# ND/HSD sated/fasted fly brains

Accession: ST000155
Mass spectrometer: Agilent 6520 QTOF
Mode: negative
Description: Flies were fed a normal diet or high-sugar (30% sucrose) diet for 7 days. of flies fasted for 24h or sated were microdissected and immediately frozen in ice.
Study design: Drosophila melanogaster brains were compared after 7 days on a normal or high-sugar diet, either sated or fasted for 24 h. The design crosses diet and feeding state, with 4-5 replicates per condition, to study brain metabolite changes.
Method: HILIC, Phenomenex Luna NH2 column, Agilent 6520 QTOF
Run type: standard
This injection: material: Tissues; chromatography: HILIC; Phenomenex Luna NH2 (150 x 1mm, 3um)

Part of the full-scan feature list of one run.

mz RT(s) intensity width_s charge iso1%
254.906 9 7.6e2 13 - -
214.910 12 7.3e2 13 - -
150.937 14 8.6e2 26 - -
233.923 15 1.1e3 29 - -
984.000 15 1.1e3 6 - -
247.047 16 1.3e3 14 - -
129.090 16 8.5e2 9 - -
261.056 17 6.7e2 10 - -
330.919 17 6.2e2 11 - -
249.030 18 1.2e3 9 - -
352.856 18 1.0e3 45 - -
412.822 18 6.3e2 44 - -
414.871 19 1.0e3 18 - -
807.991 20 7.5e2 15 - -
358.879 21 8.3e2 16 - -
193.053 23 1.4e3 31 - -
214.915 23 6.9e2 10 - -
440.871 26 9.8e2 23 - -
534.810 29 8.3e2 14 - -
171.140 30 9.5e2 7 - -
253.023 30 7.5e2 21 - -
261.058 30 7.0e2 21 - -
435.084 31 1.4e3 31 1 36
380.904 31 7.1e2 33 - -
249.026 32 1.3e3 9 - -
134.972 32 6.5e2 16 - -
476.842 33 8.3e2 12 - -
233.047 33 8.2e2 7 - -
440.877 34 6.6e2 7 - -
983.993 35 1.3e3 61 - -
440.869 35 8.8e2 14 - -
969.000 35 8.0e2 67 - -
330.915 36 8.3e2 34 - -
156.948 38 1.2e3 28 - -
194.935 39 1.1e3 6 - -
233.045 39 1.0e3 13 - -
209.066 40 6.8e2 10 - -
171.138 44 1.2e3 21 - -
253.018 44 9.1e2 27 - -
121.029 44 6.3e2 8 - -
253.023 45 7.0e2 9 - -
247.046 46 1.4e3 30 - -
1042.043 46 6.9e2 31 - -
186.973 47 1.1e3 23 - -
209.070 47 8.6e2 11 - -
115.077 47 7.0e2 9 - -
210.928 51 1.7e3 7 - -
691.976 51 1.2e3 70 - -
1031.983 51 8.6e2 25 - -
414.873 52 8.4e2 51 - -
314.902 52 6.7e2 12 - -
210.922 56 1.8e3 7 - -
272.880 57 7.3e2 39 - -
194.937 58 1.4e3 18 - -
233.042 58 1.1e3 7 - -
156.948 59 1.3e3 35 - -
233.923 59 1.2e3 40 - -
435.079 61 1.2e3 11 - -
247.049 62 1.4e3 30 - -
212.912 63 7.0e2 10 - -
473.845 63 6.7e2 26 - -
398.861 64 7.2e2 57 - -
358.884 66 6.3e2 5 - -
380.905 68 6.5e2 16 - -
358.879 68 6.2e2 63 - -
440.870 69 9.0e2 34 - -
352.857 69 8.4e2 24 - -
209.068 69 6.9e2 12 - -
706.996 70 6.3e2 36 - -
1042.042 73 8.5e2 39 - -
199.169 73 7.1e2 83 - -
274.882 73 6.8e2 9 - -
397.863 74 1.2e3 42 - -
475.842 75 8.3e2 50 - -
120.039 75 7.4e2 19 - -
330.912 75 6.7e2 14 - -
352.851 77 7.7e2 13 - -
983.997 78 1.6e3 61 - -
209.067 78 8.9e2 12 - -
337.898 79 1.7e3 65 - -
235.180 79 8.8e2 38 - -
214.913 79 8.7e2 21 - -
155.946 80 1.5e3 18 - -
114.926 80 7.7e2 14 - -
176.928 80 6.3e2 41 - -
212.909 80 6.2e2 5 - -
257.924 81 7.9e2 27 - -
253.020 81 7.8e2 20 - -
380.905 81 6.8e2 12 - -
356.994 84 1.1e3 79 - -
233.046 87 1.0e3 7 - -
233.924 87 9.7e2 8 - -
969.009 87 8.5e2 25 - -
138.938 87 6.3e2 21 - -
274.881 88 8.4e2 19 - -
395.867 88 8.4e2 47 - -
288.909 91 1.2e3 22 - -
330.917 92 8.3e2 19 - -
417.073 93 8.3e2 25 - -
397.865 93 7.3e2 16 - -
